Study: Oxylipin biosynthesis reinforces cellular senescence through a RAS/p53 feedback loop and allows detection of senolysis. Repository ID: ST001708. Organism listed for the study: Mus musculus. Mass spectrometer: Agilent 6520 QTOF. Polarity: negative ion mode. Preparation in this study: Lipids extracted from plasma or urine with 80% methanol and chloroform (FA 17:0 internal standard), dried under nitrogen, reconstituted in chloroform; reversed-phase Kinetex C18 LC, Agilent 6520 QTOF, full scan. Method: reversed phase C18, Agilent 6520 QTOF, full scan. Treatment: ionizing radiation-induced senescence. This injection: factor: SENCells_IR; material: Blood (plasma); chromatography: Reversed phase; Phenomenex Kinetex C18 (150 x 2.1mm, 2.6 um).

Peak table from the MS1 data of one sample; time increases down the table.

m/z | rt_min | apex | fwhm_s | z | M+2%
173.013 | 10.82 | 8.5e2 | 15 | - | -
176.987 | 10.84 | 9.0e2 | 10 | - | -
87.009 | 10.84 | 8.6e2 | 36 | - | -
362.942 | 10.86 | 1.2e3 | 15 | - | -
768.866 | 10.91 | 8.4e2 | 29 | - | -
709.941 | 10.94 | 8.6e2 | 33 | - | -
218.931 | 10.96 | 1.4e3 | 15 | - | -
216.933 | 11.06 | 1.5e3 | 21 | - | -
199.170 | 11.21 | 9.6e2 | 15 | - | -
362.939 | 11.21 | 8.3e2 | 12 | - | -
268.953 | 11.24 | 8.1e2 | 10 | - | -
216.935 | 11.26 | 1.7e3 | 17 | - | -
99.045 | 11.30 | 9.4e2 | 38 | - | -
194.986 | 11.31 | 2.3e3 | 8 | - | -
362.942 | 11.31 | 1.1e3 | 11 | - | -
1036.998 | 11.36 | 9.3e2 | 30 | - | -
281.248 | 11.41 | 1.3e3 | 43 | - | -
656.886 | 11.41 | 1.2e3 | 47 | - | -
176.989 | 11.48 | 8.6e2 | 29 | - | -
1055.936 | 11.51 | 8.8e2 | 18 | - | -
216.934 | 11.62 | 1.9e3 | 30 | - | -
226.979 | 11.67 | 1.8e3 | 10 | - | -
362.939 | 11.67 | 1.2e3 | 14 | - | -
129.056 | 11.68 | 8.4e2 | 9 | - | -
156.981 | 11.68 | 7.6e2 | 22 | - | -
983.032 | 11.72 | 8.3e2 | 12 | - | -
411.179 | 11.73 | 8.3e2 | 6 | - | -
362.940 | 11.77 | 1.5e3 | 10 | - | -
115.076 | 11.80 | 8.4e2 | 17 | - | -
498.919 | 11.82 | 8.5e2 | 19 | - | -
223.027 | 11.85 | 1.9e3 | 7 | - | -
268.955 | 11.88 | 1.0e3 | 19 | - | -
176.989 | 11.88 | 1.0e3 | 42 | - | -
221.154 | 11.90 | 9.6e2 | 6 | - | -
213.149 | 11.92 | 1.1e3 | 17 | - | -
121.030 | 11.95 | 8.4e2 | 27 | - | -
1055.940 | 12.00 | 1.4e3 | 29 | - | -
280.981 | 12.02 | 2.3e3 | 19 | - | -
218.933 | 12.02 | 1.7e3 | 8 | - | -
344.979 | 12.02 | 1.3e3 | 15 | - | -
93.035 | 12.05 | 1.9e3 | 12 | - | -
983.017 | 12.07 | 9.1e2 | 16 | - | -
209.153 | 12.09 | 1.9e3 | 7 | - | -
1055.952 | 12.15 | 1.4e3 | 11 | - | -
268.956 | 12.19 | 9.7e2 | 18 | - | -
709.940 | 12.19 | 8.1e2 | 18 | - | -
656.886 | 12.22 | 1.3e3 | 23 | - | -
362.943 | 12.22 | 9.3e2 | 24 | - | -
199.165 | 12.22 | 8.9e2 | 8 | - | -
280.984 | 12.27 | 1.0e3 | 10 | - | -
218.932 | 12.32 | 2.0e3 | 20 | - | -
216.933 | 12.32 | 1.7e3 | 12 | - | -
116.973 | 12.36 | 9.4e2 | 13 | - | -
1055.940 | 12.49 | 9.5e2 | 6 | - | -
556.002 | 12.51 | 1.2e3 | 30 | - | -
173.014 | 12.54 | 8.0e2 | 14 | - | -
552.273 | 12.57 | 1.3e3 | 6 | - | -
417.323 | 12.57 | 9.3e2 | 24 | - | -
284.930 | 12.59 | 7.5e2 | 13 | - | -
129.055 | 12.61 | 1.2e3 | 58 | - | -
865.574 | 12.68 | 9.9e2 | 9 | - | -
643.573 | 12.69 | 9.1e2 | 16 | - | -
141.090 | 12.69 | 7.9e2 | 17 | - | -
803.587 | 12.69 | 7.7e2 | 17 | - | -
491.325 | 12.71 | 1.3e3 | 17 | - | -
139.075 | 12.71 | 8.9e2 | 15 | - | -
774.633 | 12.73 | 2.1e3 | 12 | - | -
216.935 | 12.73 | 1.4e3 | 12 | - | -
934.565 | 12.73 | 1.4e3 | 30 | - | -
907.539 | 12.73 | 1.1e3 | 24 | - | -
121.030 | 12.73 | 8.3e2 | 19 | - | -
850.469 | 12.73 | 8.3e2 | 18 | 1 | -
846.677 | 12.73 | 8.1e2 | 18 | - | -
738.341 | 12.73 | 7.9e2 | 18 | - | -
878.501 | 12.73 | 7.6e2 | 30 | - | -
756.570 | 12.73 | 7.6e2 | 15 | - | -
223.026 | 12.73 | 7.5e2 | 7 | - | -
97.030 | 12.74 | 7.6e2 | 28 | - | -
329.285 | 12.76 | 1.7e3 | 25 | 1 | -
1055.952 | 12.76 | 1.5e3 | 64 | - | -
508.474 | 12.76 | 1.1e3 | 24 | - | -
906.534 | 12.78 | 1.8e3 | 27 | - | -
755.568 | 12.78 | 1.4e3 | 21 | - | -
329.174 | 12.78 | 1.2e3 | 12 | - | -
568.493 | 12.78 | 9.8e2 | 39 | - | -
935.576 | 12.78 | 8.4e2 | 21 | - | -
699.559 | 12.79 | 1.5e3 | 30 | 1 | 46
729.592 | 12.81 | 1.7e3 | 26 | - | -
859.616 | 12.83 | 1.9e3 | 30 | - | -
241.143 | 12.83 | 1.8e3 | 15 | - | -
761.569 | 12.83 | 1.4e3 | 15 | - | -
213.150 | 12.83 | 1.0e3 | 8 | - | -
703.594 | 12.83 | 1.0e3 | 27 | - | -
845.667 | 12.83 | 1.0e3 | 15 | - | -
764.524 | 12.84 | 1.3e3 | 43 | - | -
687.544 | 12.84 | 1.3e3 | 58 | - | -
115.076 | 12.86 | 2.0e3 | 21 | - | -
791.543 | 12.86 | 1.2e3 | 43 | - | -
702.510 | 12.86 | 1.2e3 | 39 | - | -
125.060 | 12.86 | 9.2e2 | 27 | - | -
